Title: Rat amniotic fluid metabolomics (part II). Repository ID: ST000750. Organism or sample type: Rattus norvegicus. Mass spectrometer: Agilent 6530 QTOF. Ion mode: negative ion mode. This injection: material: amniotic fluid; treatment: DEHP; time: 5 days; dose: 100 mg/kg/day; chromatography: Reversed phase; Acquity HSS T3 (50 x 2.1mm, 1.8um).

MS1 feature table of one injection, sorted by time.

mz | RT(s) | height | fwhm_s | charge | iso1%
270.851 | 1628 | 1.0e3 | 16 | - | -
298.861 | 1630 | 1.2e3 | 8 | - | -
184.907 | 1630 | 1.0e3 | 21 | - | -
218.959 | 1631 | 1.4e3 | 48 | - | -
219.835 | 1631 | 1.3e3 | 30 | - | -
847.672 | 1631 | 1.2e3 | 3 | - | -
251.841 | 1631 | 1.0e3 | 11 | - | -
846.664 | 1633 | 2.7e3 | 7 | - | -
856.687 | 1633 | 2.1e3 | 8 | - | -
857.689 | 1633 | 1.9e3 | 8 | - | -
260.900 | 1633 | 1.7e3 | 20 | - | -
848.661 | 1633 | 1.4e3 | 8 | - | -
942.636 | 1633 | 3.3e3 | 5 | 1 | 72
219.839 | 1633 | 1.1e3 | 7 | - | -
201.882 | 1634 | 2.9e3 | 36 | - | -
138.895 | 1634 | 1.5e3 | 45 | - | -
190.906 | 1634 | 9.9e2 | 15 | - | -
248.966 | 1634 | 1.4e3 | 4 | - | -
225.797 | 1634 | 1.0e3 | 5 | - | -
222.842 | 1636 | 1.2e3 | 4 | - | -
231.870 | 1636 | 1.8e3 | 53 | - | -
465.305 | 1637 | 1.4e3 | 67 | 1 | 34
174.877 | 1637 | 9.8e2 | 14 | - | -
174.880 | 1637 | 9.4e2 | 11 | - | -
102.938 | 1638 | 4.7e3 | 17 | - | -
198.863 | 1638 | 9.6e2 | 16 | - | -
271.837 | 1638 | 1.0e3 | 16 | - | -
173.927 | 1639 | 2.3e3 | 16 | - | -
285.878 | 1639 | 1.8e3 | 36 | - | -
195.813 | 1640 | 1.0e3 | 12 | - | -
225.799 | 1640 | 9.5e2 | 30 | - | -
207.921 | 1640 | 9.4e2 | 11 | - | -
656.576 | 1641 | 1.5e3 | 7 | 1 | 43
166.922 | 1641 | 1.3e3 | 11 | - | -
283.265 | 1642 | 2.4e3 | 3 | - | -
752.551 | 1642 | 2.9e3 | 7 | 1 | 62
666.605 | 1642 | 1.5e3 | 6 | 1 | 55
482.875 | 1642 | 1.0e3 | 33 | - | -
270.852 | 1643 | 9.4e2 | 12 | - | -
300.901 | 1644 | 9.6e2 | 23 | 3 | 34
158.893 | 1646 | 1.2e3 | 17 | - | -
189.915 | 1647 | 1.1e3 | 30 | - | -
184.909 | 1647 | 9.3e2 | 26 | - | -
199.850 | 1647 | 2.1e3 | 67 | - | -
197.811 | 1647 | 9.3e2 | 4 | - | -
222.842 | 1648 | 1.3e3 | 12 | - | -
190.902 | 1648 | 1.1e3 | 2 | - | -
256.237 | 1648 | 1.0e3 | 17 | - | -
282.883 | 1651 | 1.1e3 | 39 | - | -
260.903 | 1652 | 1.4e3 | 6 | - | -
693.624 | 1653 | 1.5e3 | 7 | 1 | 28
682.590 | 1653 | 3.9e3 | 7 | 1 | 50
260.900 | 1654 | 1.4e3 | 8 | - | -
692.620 | 1654 | 2.9e3 | 8 | - | -
259.871 | 1655 | 1.9e3 | 27 | - | -
232.913 | 1655 | 1.6e3 | 33 | - | -
300.899 | 1655 | 1.0e3 | 20 | - | -
190.904 | 1656 | 1.1e3 | 11 | - | -
102.934 | 1657 | 3.7e3 | 7 | - | -
102.953 | 1657 | 2.9e3 | 5 | - | -
508.874 | 1657 | 9.7e2 | 47 | - | -
222.847 | 1658 | 1.3e3 | 10 | - | -
102.938 | 1658 | 4.3e3 | 9 | - | -
248.961 | 1659 | 1.5e3 | 8 | - | -
259.871 | 1659 | 1.4e3 | 4 | - | -
201.882 | 1660 | 2.4e3 | 6 | - | -
172.869 | 1661 | 9.3e2 | 41 | - | -
158.892 | 1661 | 1.1e3 | 12 | - | -
232.915 | 1662 | 1.5e3 | 5 | - | -
225.799 | 1662 | 1.0e3 | 19 | - | -
219.835 | 1663 | 1.2e3 | 4 | - | -
328.890 | 1663 | 1.1e3 | 47 | - | -
259.871 | 1663 | 1.6e3 | 103 | - | -
138.895 | 1663 | 1.2e3 | 8 | - | -
289.828 | 1664 | 9.5e2 | 4 | - | -
260.902 | 1664 | 1.5e3 | 7 | 1 | 23
215.873 | 1664 | 1.0e3 | 11 | - | -
232.912 | 1665 | 1.2e3 | 4 | - | -
190.903 | 1666 | 1.1e3 | 7 | - | -
130.878 | 1667 | 1.1e3 | 12 | - | -
102.939 | 1667 | 4.0e3 | 8 | - | -
219.838 | 1667 | 1.0e3 | 6 | - | -
197.809 | 1668 | 1.8e3 | 13 | - | -
169.835 | 1668 | 1.1e3 | 7 | - | -
256.236 | 1668 | 9.9e2 | 20 | - | -
195.811 | 1668 | 1.6e3 | 18 | - | -
159.947 | 1668 | 1.3e3 | 15 | - | -
851.664 | 1668 | 1.2e3 | 11 | 1 | 50
989.648 | 1668 | 1.2e3 | 11 | - | -
165.895 | 1669 | 2.2e3 | 31 | - | -
149.918 | 1669 | 1.4e3 | 50 | - | -
995.664 | 1669 | 1.0e3 | 10 | - | -
927.679 | 1670 | 2.7e3 | 10 | - | -
849.664 | 1670 | 2.4e3 | 12 | 1 | 55
195.851 | 1670 | 1.2e3 | 10 | - | -
199.804 | 1670 | 9.3e2 | 13 | - | -
917.654 | 1670 | 9.3e2 | 9 | 1 | 63
102.938 | 1670 | 4.5e3 | 22 | - | -
173.927 | 1670 | 3.1e3 | 111 | - | -
115.954 | 1670 | 1.2e3 | 28 | - | -
